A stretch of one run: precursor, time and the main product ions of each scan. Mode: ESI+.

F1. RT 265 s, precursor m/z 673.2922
peak(86.0974, 4) peak(129.1012, 4) peak(343.1656, 29) peak(344.1745, 69) peak(345.1771, 17) peak(469.2574, 21) peak(470.2610, 8) peak(548.2054, 23) peak(549.2098, 6) peak(673.2902, 100)

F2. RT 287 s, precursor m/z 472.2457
peak(86.0959, 7) peak(156.0776, 7) peak(168.0668, 9) peak(171.1166, 7) peak(177.1296, 6) peak(180.1030, 100) peak(181.1045, 13) peak(303.1707, 22) peak(347.1616, 28) peak(348.1652, 8)

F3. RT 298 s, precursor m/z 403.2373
peak(145.0998, 4) peak(171.1183, 5) peak(173.0979, 4) peak(183.1161, 4) peak(331.2098, 100) peak(332.2128, 15) peak(353.2493, 6) peak(367.2299, 4) peak(385.2384, 4) peak(403.2316, 75)

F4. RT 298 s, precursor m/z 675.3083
peak(120.0814, 7) peak(166.0866, 4) peak(180.1021, 63) peak(181.1038, 6) peak(305.1888, 6) peak(327.1682, 14) peak(383.1275, 100) peak(384.1316, 22) peak(470.2661, 19) peak(471.2726, 5)

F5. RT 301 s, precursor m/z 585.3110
peak(157.0620, 100) peak(227.1413, 20) peak(249.0411, 16) peak(319.1179, 20) peak(369.0728, 18) peak(387.0856, 9) peak(439.1513, 26) peak(457.1659, 26) peak(509.2298, 16) peak(527.2395, 21)

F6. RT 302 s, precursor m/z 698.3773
peak(157.0618, 100) peak(227.1401, 36) peak(319.1208, 9) peak(369.0722, 9) peak(377.1898, 18) peak(439.1517, 32) peak(457.1638, 33) peak(509.2295, 21) peak(527.2397, 40) peak(528.2448, 11)

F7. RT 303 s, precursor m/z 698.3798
peak(157.0614, 100) peak(194.0444, 12) peak(227.1401, 27) peak(329.1861, 19) peak(377.1904, 18) peak(439.1524, 20) peak(457.1612, 28) peak(458.1675, 11) peak(509.2303, 18) peak(527.2422, 32)

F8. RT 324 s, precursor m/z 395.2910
peak(147.1164, 6) peak(157.1004, 5) peak(175.0740, 8) peak(272.1283, 100) peak(273.1322, 12) peak(330.2470, 7) peak(356.2679, 7) peak(359.2732, 6) peak(377.2798, 8) peak(393.2250, 11)

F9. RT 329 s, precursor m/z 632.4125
peak(161.1320, 11) peak(355.2653, 100) peak(356.2680, 23) peak(373.2775, 27) peak(429.2315, 14) peak(447.2418, 35) peak(465.2528, 69) peak(466.2541, 11) peak(483.2643, 17) peak(632.4092, 42)

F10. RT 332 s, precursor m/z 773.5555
peak(193.1226, 12) peak(255.2118, 16) peak(311.2363, 9) peak(329.2479, 100) peak(330.2517, 25) peak(347.2596, 14) peak(353.2473, 8) peak(355.2629, 30) peak(356.2667, 8) peak(373.2740, 20)

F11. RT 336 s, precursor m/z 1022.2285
peak(337.2533, 7) peak(355.2639, 63) peak(356.2669, 16) peak(373.2744, 100) peak(374.2776, 25) peak(375.2812, 4) peak(391.2850, 70) peak(392.2884, 18) peak(817.5828, 6) peak(818.5846, 4)

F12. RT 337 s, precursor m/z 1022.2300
peak(337.2532, 8) peak(355.2634, 70) peak(356.2674, 17) peak(373.2740, 100) peak(374.2779, 27) peak(375.2812, 5) peak(391.2844, 68) peak(392.2885, 17) peak(817.5831, 6) peak(818.5865, 3)

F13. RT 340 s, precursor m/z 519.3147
peak(310.1784, 2) peak(447.2932, 62) peak(448.2965, 16) peak(449.2960, 3) peak(465.2538, 2) peak(495.2720, 1) peak(499.3115, 2) peak(517.2717, 2) peak(517.3429, 5) peak(519.3141, 100)

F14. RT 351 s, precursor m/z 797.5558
peak(337.2519, 5) peak(353.2484, 5) peak(355.2637, 100) peak(356.2669, 22) peak(357.2750, 4) peak(371.2590, 6) peak(373.2736, 45) peak(374.2767, 9) peak(389.2696, 8) peak(407.2801, 5)

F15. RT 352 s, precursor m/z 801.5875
peak(180.1024, 6) peak(337.2532, 4) peak(353.2449, 4) peak(355.2633, 100) peak(356.2673, 32) peak(357.2750, 9) peak(371.2583, 4) peak(373.2737, 47) peak(374.2774, 14) peak(407.2784, 7)

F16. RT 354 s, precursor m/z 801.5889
peak(180.1027, 10) peak(353.2462, 11) peak(355.2638, 100) peak(356.2670, 27) peak(357.2756, 9) peak(371.2599, 11) peak(373.2734, 46) peak(374.2772, 14) peak(389.2686, 7) peak(407.2790, 13)

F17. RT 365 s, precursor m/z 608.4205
peak(355.2625, 27) peak(357.2779, 96) peak(358.2849, 23) peak(373.2728, 23) peak(429.2314, 15) peak(431.2505, 15) peak(447.2409, 100) peak(448.2470, 30) peak(449.2540, 33) peak(465.2510, 22)

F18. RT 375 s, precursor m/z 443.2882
peak(119.0834, 9) peak(145.1015, 6) peak(147.1165, 10) peak(153.0984, 7) peak(175.1470, 7) peak(221.1534, 7) peak(235.1058, 7) peak(440.3165, 8) peak(441.3262, 8) peak(443.2867, 100)

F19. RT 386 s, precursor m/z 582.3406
peak(146.0602, 100) peak(147.0635, 14) peak(162.0553, 10) peak(174.0553, 66) peak(175.0576, 7) peak(190.0514, 4) peak(192.0656, 85) peak(193.0685, 9) peak(208.0613, 7) peak(355.2619, 14)

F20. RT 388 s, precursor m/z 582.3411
peak(146.0604, 100) peak(147.0618, 6) peak(162.0551, 10) peak(174.0555, 43) peak(175.0609, 11) peak(190.0514, 8) peak(192.0654, 65) peak(193.0689, 6) peak(337.2503, 7) peak(355.2617, 14)

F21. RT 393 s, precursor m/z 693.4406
peak(180.1000, 4) peak(263.2013, 4) peak(303.1711, 2) peak(357.2727, 5) peak(621.4235, 6) peak(622.4260, 6) peak(691.4116, 2) peak(693.4366, 100)

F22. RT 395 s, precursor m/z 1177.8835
peak(339.2683, 5) peak(357.2790, 100) peak(358.2821, 28) peak(359.2852, 3) peak(375.2893, 21) peak(376.2927, 5) peak(767.5806, 3) peak(785.5916, 17) peak(786.5948, 9) peak(787.5992, 2)

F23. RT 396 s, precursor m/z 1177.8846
peak(339.2685, 5) peak(357.2791, 100) peak(358.2823, 25) peak(359.2852, 3) peak(375.2895, 18) peak(376.2929, 5) peak(767.5814, 3) peak(785.5918, 14) peak(786.5956, 8) peak(787.5993, 2)

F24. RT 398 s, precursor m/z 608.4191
peak(161.1327, 4) peak(215.1796, 4) peak(221.1537, 5) peak(357.2786, 100) peak(358.2810, 25) peak(431.2458, 14) peak(449.2576, 47) peak(450.2596, 10) peak(467.2671, 21) peak(468.2724, 6)

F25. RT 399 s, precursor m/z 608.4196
peak(357.2787, 100) peak(358.2823, 27) peak(403.2711, 5) peak(412.2734, 5) peak(431.2455, 13) peak(432.2489, 7) peak(449.2565, 48) peak(450.2604, 11) peak(467.2680, 26) peak(468.2712, 8)

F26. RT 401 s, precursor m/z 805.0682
peak(357.2781, 22) peak(358.2822, 6) peak(413.2649, 4) peak(415.2810, 100) peak(416.2841, 22) peak(417.2894, 2) peak(433.2908, 17) peak(434.2956, 4) peak(608.4197, 6) peak(608.9225, 4)

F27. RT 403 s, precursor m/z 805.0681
peak(357.2788, 20) peak(358.2808, 6) peak(413.2669, 4) peak(415.2813, 100) peak(416.2859, 20) peak(417.2861, 2) peak(433.2918, 16) peak(434.2949, 4) peak(608.4186, 5) peak(608.9155, 3)

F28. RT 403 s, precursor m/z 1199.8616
peak(413.2629, 1) peak(415.2814, 100) peak(416.2851, 26) peak(417.2870, 4) peak(433.2920, 16) peak(434.2953, 4) peak(807.5730, 20) peak(808.5770, 11) peak(809.5776, 3)

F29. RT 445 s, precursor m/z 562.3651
peak(103.0746, 16) peak(131.0710, 76) peak(174.0566, 16) peak(230.1172, 21) peak(526.3405, 100) peak(526.8373, 39) peak(527.3479, 26)

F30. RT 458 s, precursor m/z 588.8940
peak(117.0907, 34) peak(131.0694, 90) peak(180.1036, 51) peak(189.1149, 20) peak(259.1341, 27) peak(299.1394, 77) peak(301.1546, 100) peak(303.1638, 20) peak(555.3578, 85) peak(555.8604, 68)

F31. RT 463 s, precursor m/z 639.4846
peak(321.2111, 5) peak(339.2200, 48) peak(340.2263, 10) peak(357.2304, 100) peak(358.2347, 15) peak(359.2332, 3) peak(375.2409, 41) peak(376.2433, 6) peak(635.9060, 6) peak(639.4819, 21)

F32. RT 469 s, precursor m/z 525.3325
peak(467.3397, 5) peak(525.3339, 100)

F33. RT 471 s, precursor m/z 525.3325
peak(117.0891, 5) peak(184.0730, 7) peak(331.1765, 5) peak(355.2123, 4) peak(373.2319, 4) peak(389.2228, 4) peak(447.2609, 4) peak(489.8172, 5) peak(496.3291, 11) peak(525.3312, 100)

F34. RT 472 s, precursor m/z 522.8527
peak(175.1355, 71) peak(389.2143, 73) peak(496.3278, 79) peak(505.2957, 100)

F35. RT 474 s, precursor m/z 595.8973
peak(103.0752, 24) peak(117.0901, 31) peak(131.0709, 96) peak(189.1136, 14) peak(299.2531, 20) peak(327.1754, 14) peak(413.2674, 17) peak(562.3676, 100) peak(562.8716, 33) peak(563.3754, 16)

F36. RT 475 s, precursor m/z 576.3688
peak(131.0705, 14) peak(132.0739, 6) peak(540.3546, 28) peak(540.8593, 15) peak(541.8572, 6) peak(576.3654, 100)

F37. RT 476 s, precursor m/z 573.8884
peak(103.0740, 19) peak(117.0906, 36) peak(131.0688, 69) peak(540.3553, 100) peak(540.8623, 39) peak(541.3571, 21)

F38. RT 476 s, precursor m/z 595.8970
peak(117.0911, 45) peak(131.0701, 84) peak(140.0707, 23) peak(175.1324, 24) peak(299.2531, 20) peak(562.3676, 100) peak(562.8707, 41) peak(563.3714, 21)

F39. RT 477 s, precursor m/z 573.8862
peak(103.0382, 28) peak(117.0902, 56) peak(131.0704, 91) peak(175.1325, 71) peak(230.1176, 32) peak(233.1727, 38) peak(540.3563, 100) peak(540.8546, 62)

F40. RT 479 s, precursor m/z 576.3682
peak(99.0821, 4) peak(103.0364, 3) peak(117.0907, 6) peak(131.0687, 7) peak(375.1975, 3) peak(540.3577, 10) peak(540.8684, 3) peak(547.3713, 4) peak(549.3258, 5) peak(576.3635, 100)

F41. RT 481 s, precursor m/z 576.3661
peak(103.0393, 4) peak(117.0899, 3) peak(131.0704, 5) peak(175.1333, 4) peak(540.3521, 4) peak(540.8667, 3) peak(576.3651, 100)

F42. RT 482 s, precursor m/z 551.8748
peak(131.0707, 100) peak(525.8606, 59)

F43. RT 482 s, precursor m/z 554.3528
peak(117.0898, 6) peak(131.0722, 4) peak(518.3369, 8) peak(525.3510, 4) peak(525.8603, 3) peak(554.3509, 100)

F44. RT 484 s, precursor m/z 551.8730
peak(99.0804, 83) peak(117.0570, 86) peak(117.0911, 76) peak(175.1340, 94) peak(389.2125, 71) peak(447.2777, 67) peak(505.2953, 100) peak(525.3498, 87)

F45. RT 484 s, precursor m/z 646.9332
peak(99.0804, 13) peak(103.0756, 13) peak(117.0920, 15) peak(131.0690, 100) peak(175.1307, 28) peak(403.2270, 13) peak(613.4045, 62) peak(613.9020, 31) peak(614.3984, 16) peak(643.4084, 28)

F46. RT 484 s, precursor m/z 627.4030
peak(103.0748, 6) peak(117.0903, 6) peak(131.0707, 53) peak(189.1147, 8) peak(591.3881, 29) peak(591.8921, 20) peak(592.3854, 6) peak(624.0286, 52) peak(625.0277, 6) peak(627.4001, 100)

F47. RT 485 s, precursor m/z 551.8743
peak(117.0923, 100) peak(175.1329, 78) peak(313.2025, 66) peak(389.2174, 96) peak(525.3354, 89)

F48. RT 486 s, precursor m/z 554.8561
peak(117.0564, 6) peak(117.0921, 5) peak(131.0711, 6) peak(331.2045, 5) peak(389.2147, 6) peak(447.2542, 6) peak(505.3003, 5) peak(525.3482, 11) peak(525.8524, 4) peak(554.8531, 100)

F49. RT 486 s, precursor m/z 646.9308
peak(103.0722, 28) peak(117.0903, 22) peak(131.0698, 100) peak(175.1326, 44) peak(613.4046, 57) peak(613.8977, 27)

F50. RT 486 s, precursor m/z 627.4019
peak(131.0688, 30) peak(175.1315, 7) peak(591.3897, 17) peak(591.8909, 13) peak(624.0315, 42) peak(625.0343, 8) peak(627.3967, 100)

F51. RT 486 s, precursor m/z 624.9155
peak(393.9685, 2) peak(413.9734, 1) peak(455.9851, 2) peak(475.9923, 2) peak(477.9868, 4) peak(540.0023, 10) peak(541.0050, 1) peak(558.0125, 3) peak(622.0253, 100) peak(623.0278, 16)

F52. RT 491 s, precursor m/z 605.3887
peak(108.0868, 4) peak(117.0915, 7) peak(131.0690, 7) peak(175.1336, 5) peak(576.3898, 5) peak(605.3834, 100)

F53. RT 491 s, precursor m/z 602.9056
peak(108.0858, 35) peak(117.0913, 85) peak(131.0725, 48) peak(175.1317, 100) peak(317.1631, 29)

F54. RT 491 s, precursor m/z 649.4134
peak(117.0891, 5) peak(186.1273, 5) peak(613.4055, 8) peak(647.4672, 4) peak(649.4113, 100)

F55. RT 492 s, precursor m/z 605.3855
peak(103.0374, 3) peak(117.0913, 4) peak(165.0924, 5) peak(175.1313, 5) peak(317.1581, 3) peak(491.2766, 3) peak(549.3206, 4) peak(569.3713, 5) peak(569.8665, 4) peak(605.3847, 100)

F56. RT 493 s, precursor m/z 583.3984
peak(99.0779, 36) peak(117.0911, 100) peak(131.0691, 85) peak(157.1178, 65) peak(175.1331, 50) peak(547.3600, 45) peak(547.8622, 61) peak(558.0103, 38)

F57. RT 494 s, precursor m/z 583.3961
peak(108.0876, 100) peak(117.0878, 99) peak(131.0690, 89) peak(157.1221, 78) peak(554.3770, 90)

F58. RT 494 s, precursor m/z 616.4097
peak(103.0755, 25) peak(117.0899, 36) peak(393.9662, 38) peak(475.9861, 50) peak(477.9871, 47) peak(540.0005, 100) peak(612.8829, 38)

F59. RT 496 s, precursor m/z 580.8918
peak(117.0565, 28) peak(117.0903, 100) peak(175.1342, 33) peak(233.1754, 35) peak(389.2094, 43) peak(447.2465, 28) peak(505.3008, 29) peak(554.3646, 39) peak(554.8763, 31) peak(579.2929, 42)

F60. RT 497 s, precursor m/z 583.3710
peak(87.0430, 2) peak(117.0900, 6) peak(131.0696, 3) peak(175.1334, 2) peak(447.2595, 2) peak(505.2950, 2) peak(554.3588, 3) peak(554.8710, 2) peak(563.3362, 3) peak(583.3723, 100)

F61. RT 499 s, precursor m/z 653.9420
peak(103.0741, 19) peak(117.0897, 30) peak(131.0699, 100) peak(132.0736, 33) peak(175.1324, 32) peak(189.1141, 15) peak(620.4088, 37) peak(620.9198, 30) peak(621.4162, 16)

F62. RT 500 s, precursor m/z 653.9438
peak(103.0752, 35) peak(117.0917, 42) peak(131.0702, 100) peak(175.1293, 31) peak(233.1745, 26) peak(620.4084, 33) peak(620.9128, 25) peak(650.4087, 21)

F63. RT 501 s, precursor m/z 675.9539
peak(117.0912, 100) peak(131.0723, 37) peak(642.4264, 35) peak(643.4426, 42)

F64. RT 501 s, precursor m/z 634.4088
peak(103.0743, 5) peak(131.0687, 24) peak(433.2465, 5) peak(598.3942, 11) peak(598.9009, 9) peak(599.3981, 5) peak(634.4050, 100)

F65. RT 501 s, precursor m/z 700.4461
peak(87.0433, 8) peak(103.0386, 5) peak(108.0840, 8) peak(117.0901, 8) peak(118.0940, 5) peak(175.1319, 7) peak(184.0760, 7) peak(700.4479, 100)

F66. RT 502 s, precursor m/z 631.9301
peak(103.0389, 39) peak(108.0848, 35) peak(117.0893, 58) peak(131.0709, 90) peak(175.1328, 94) peak(373.2071, 36) peak(598.4003, 100)

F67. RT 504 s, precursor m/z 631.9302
peak(99.0813, 70) peak(103.0395, 74) peak(108.0855, 55) peak(115.0742, 51) peak(117.0895, 100) peak(131.0694, 87) peak(157.1041, 86) peak(175.1295, 82) peak(390.2470, 49) peak(491.2748, 58)

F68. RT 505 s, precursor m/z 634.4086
peak(117.0901, 8) peak(131.0710, 5) peak(175.1358, 3) peak(375.1939, 4) peak(389.2463, 2) peak(433.2387, 3) peak(491.2841, 4) peak(549.3191, 4) peak(550.3245, 3) peak(634.4047, 100)

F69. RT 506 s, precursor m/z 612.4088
peak(87.0454, 71) peak(108.0853, 79) peak(117.0885, 66) peak(131.0681, 100) peak(157.1209, 42) peak(175.1311, 43) peak(186.1254, 46) peak(279.2319, 48) peak(576.3741, 43)

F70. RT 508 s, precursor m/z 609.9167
peak(117.0547, 66) peak(117.0860, 61) peak(131.0671, 97) peak(175.1345, 100) peak(291.2162, 58) peak(349.2066, 59) peak(576.3854, 63) peak(583.3829, 82) peak(583.8909, 70)

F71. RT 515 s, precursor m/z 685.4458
peak(87.0443, 8) peak(115.0722, 5) peak(117.0899, 15) peak(131.0694, 4) peak(175.1312, 8) peak(186.1250, 5) peak(233.1736, 6) peak(477.2645, 7) peak(593.3505, 7) peak(685.4416, 100)

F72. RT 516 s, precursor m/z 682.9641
peak(87.0431, 35) peak(115.0746, 28) peak(117.0894, 100) peak(157.1241, 30) peak(175.1322, 77) peak(176.1349, 26) peak(331.2040, 19) peak(389.2576, 29) peak(419.2247, 24) peak(447.2902, 30)

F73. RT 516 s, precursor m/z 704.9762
peak(115.0767, 51) peak(117.0908, 82) peak(175.1316, 99) peak(184.0692, 100) peak(463.2428, 46) peak(701.4641, 46)

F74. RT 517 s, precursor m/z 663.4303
peak(87.0464, 2) peak(99.0793, 2) peak(103.0343, 2) peak(108.0838, 3) peak(117.0902, 4) peak(175.1332, 6) peak(491.2722, 3) peak(607.3653, 2) peak(661.3978, 2) peak(663.4282, 100)

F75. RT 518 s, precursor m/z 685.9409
peak(103.0362, 7) peak(117.0906, 18) peak(131.0703, 9) peak(175.1308, 9) peak(477.2614, 6) peak(535.2998, 7) peak(593.3478, 7) peak(651.3786, 8) peak(685.9440, 100)

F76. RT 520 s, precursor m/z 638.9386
peak(117.0562, 44) peak(117.0894, 100) peak(131.0705, 41) peak(171.0121, 30) peak(175.1329, 42) peak(233.1713, 38) peak(331.2128, 26) peak(389.2094, 34) peak(447.2469, 35) peak(612.4203, 28)

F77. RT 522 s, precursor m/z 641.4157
peak(117.0894, 7) peak(157.1219, 3) peak(175.1310, 3) peak(389.2093, 3) peak(389.2504, 3) peak(447.2538, 3) peak(505.3058, 3) peak(563.3347, 5) peak(612.4046, 3) peak(641.4144, 100)

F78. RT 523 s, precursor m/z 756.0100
peak(103.0378, 45) peak(115.0725, 46) peak(117.0900, 92) peak(157.1242, 42) peak(158.0732, 43) peak(175.1336, 100) peak(233.1756, 48) peak(389.2502, 34) peak(729.4802, 36) peak(739.4306, 38)

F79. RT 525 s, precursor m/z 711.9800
peak(99.0793, 55) peak(101.0956, 35) peak(115.0752, 65) peak(117.0899, 100) peak(131.0716, 38) peak(157.1242, 43) peak(175.1310, 70) peak(233.1766, 56) peak(313.2020, 36) peak(567.5513, 35)

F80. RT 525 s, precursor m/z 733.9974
peak(87.0406, 40) peak(99.0805, 47) peak(115.0747, 33) peak(117.0538, 39) peak(117.0902, 100) peak(157.1219, 36) peak(175.1322, 63) peak(233.1766, 51) peak(389.2523, 50) peak(579.3297, 66)

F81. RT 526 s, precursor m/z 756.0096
peak(115.0750, 43) peak(117.0909, 100) peak(131.0683, 35) peak(157.1242, 54) peak(175.1319, 74) peak(291.2279, 29) peak(389.2450, 28)

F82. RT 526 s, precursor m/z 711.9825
peak(87.0427, 41) peak(117.0896, 100) peak(157.1039, 44) peak(175.1328, 48) peak(233.1710, 33) peak(447.2947, 40) peak(535.3110, 42) peak(567.5522, 38) peak(651.3884, 31) peak(709.4399, 32)

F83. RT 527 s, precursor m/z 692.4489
peak(87.0427, 5) peak(103.0405, 7) peak(117.0901, 11) peak(157.1013, 4) peak(184.0714, 4) peak(433.2359, 4) peak(550.3227, 5) peak(552.5272, 15) peak(553.5381, 6) peak(692.4481, 100)

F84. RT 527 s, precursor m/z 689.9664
peak(108.0852, 44) peak(117.0885, 100) peak(157.1228, 69) peak(175.1314, 73) peak(186.1257, 59) peak(233.1759, 46) peak(313.1992, 52) peak(552.5305, 92) peak(607.3665, 66) peak(686.4261, 47)

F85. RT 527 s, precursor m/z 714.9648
peak(99.0767, 5) peak(103.0378, 6) peak(117.0899, 16) peak(175.1311, 12) peak(205.1068, 6) peak(233.1739, 9) peak(389.2504, 6) peak(419.2252, 5) peak(651.3837, 7) peak(714.9616, 100)

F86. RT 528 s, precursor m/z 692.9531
peak(117.0894, 10) peak(157.1197, 7) peak(233.1729, 5) peak(433.2373, 6) peak(491.2779, 6) peak(549.3177, 5) peak(552.5369, 12) peak(553.5399, 7) peak(665.4017, 6) peak(692.9472, 100)

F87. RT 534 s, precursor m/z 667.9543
peak(87.0455, 48) peak(117.0544, 51) peak(157.1090, 52) peak(157.1228, 77) peak(175.1326, 100) peak(389.2265, 45) peak(447.2556, 64) peak(447.2863, 59) peak(563.3357, 52) peak(665.1077, 54)

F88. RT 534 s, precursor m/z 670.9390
peak(117.0904, 6) peak(175.1311, 7) peak(313.2040, 9) peak(331.1774, 6) peak(389.2483, 6) peak(447.2543, 6) peak(505.3026, 5) peak(563.3475, 7) peak(621.3835, 5) peak(670.9333, 100)

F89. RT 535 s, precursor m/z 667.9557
peak(108.0839, 39) peak(115.0764, 41) peak(117.0527, 38) peak(117.0905, 100) peak(175.1342, 44) peak(186.1197, 34) peak(389.2595, 37) peak(563.3372, 49) peak(665.0916, 45) peak(666.3958, 34)

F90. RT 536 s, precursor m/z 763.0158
peak(99.0788, 34) peak(117.0913, 100) peak(157.1222, 49) peak(161.1151, 24) peak(175.1328, 76) peak(191.1271, 27) peak(233.1744, 37) peak(313.1971, 25) peak(637.3616, 31) peak(695.4185, 30)

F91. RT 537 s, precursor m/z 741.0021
peak(108.0857, 62) peak(117.0896, 100) peak(157.1236, 69) peak(175.1327, 84) peak(291.2121, 36) peak(477.2701, 36) peak(535.3054, 36) peak(593.3460, 44) peak(651.3814, 41) peak(709.4305, 39)

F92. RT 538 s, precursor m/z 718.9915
peak(99.0780, 22) peak(103.0381, 46) peak(117.0898, 66) peak(157.1216, 28) peak(175.1342, 30) peak(184.0723, 100) peak(233.1734, 37) peak(375.1965, 32) peak(505.3311, 27) peak(607.3661, 39)

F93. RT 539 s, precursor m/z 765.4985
peak(117.0887, 9) peak(133.0881, 6) peak(157.1227, 5) peak(175.1310, 22) peak(695.4183, 6) peak(765.4988, 100)

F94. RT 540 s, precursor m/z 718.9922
peak(81.0302, 22) peak(117.0893, 23) peak(137.1052, 16) peak(157.1222, 15) peak(175.1323, 41) peak(184.0737, 100) peak(186.1260, 14) peak(389.2468, 15) peak(433.2334, 15) peak(505.3286, 20)

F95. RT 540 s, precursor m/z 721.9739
peak(103.0333, 7) peak(117.0526, 7) peak(117.0906, 9) peak(175.1317, 12) peak(184.0722, 38) peak(233.1692, 12) peak(433.2348, 8) peak(491.2778, 7) peak(607.3699, 10) peak(721.9689, 100)

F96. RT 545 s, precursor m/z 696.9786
peak(117.0902, 100) peak(131.0706, 31) peak(175.1324, 49) peak(176.1362, 29) peak(389.2109, 48) peak(447.2608, 30) peak(447.2892, 30) peak(505.2923, 38) peak(553.5339, 35) peak(563.3638, 33)

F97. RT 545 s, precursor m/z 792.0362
peak(99.0814, 44) peak(103.0393, 35) peak(115.0753, 69) peak(117.0563, 29) peak(117.0894, 84) peak(157.1213, 52) peak(175.1319, 100) peak(215.1479, 30) peak(233.1728, 38) peak(788.5057, 33)

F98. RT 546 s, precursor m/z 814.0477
peak(99.0793, 60) peak(115.0757, 32) peak(157.1210, 70) peak(175.1322, 100) peak(233.1716, 44) peak(552.4957, 49) peak(563.3782, 48) peak(797.4764, 34) peak(804.5007, 43) peak(810.5394, 42)

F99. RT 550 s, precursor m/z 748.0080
peak(87.0449, 38) peak(117.0903, 81) peak(157.1010, 40) peak(175.1318, 100) peak(184.0732, 39) peak(186.1232, 26) peak(433.2374, 33) peak(491.2709, 27) peak(724.4554, 26) peak(744.4726, 36)

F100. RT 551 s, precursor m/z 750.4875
peak(117.0562, 5) peak(117.0906, 16) peak(157.1230, 5) peak(175.1345, 9) peak(389.2521, 5) peak(433.2361, 5) peak(447.2866, 9) peak(563.3577, 5) peak(747.4947, 5) peak(750.4882, 100)

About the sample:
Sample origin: Rattus norvegicus
MS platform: impact
Preparation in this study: Cecal contents weighed and extracted with added solvent in deep-well plate; C18 reversed-phase UHPLC, Bruker maXis Impact, positive mode LC-MS/MS.
Sample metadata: material: cecal content; method: C18 reversed-phase UHPLC, positive mode, Bruker maXis Impact
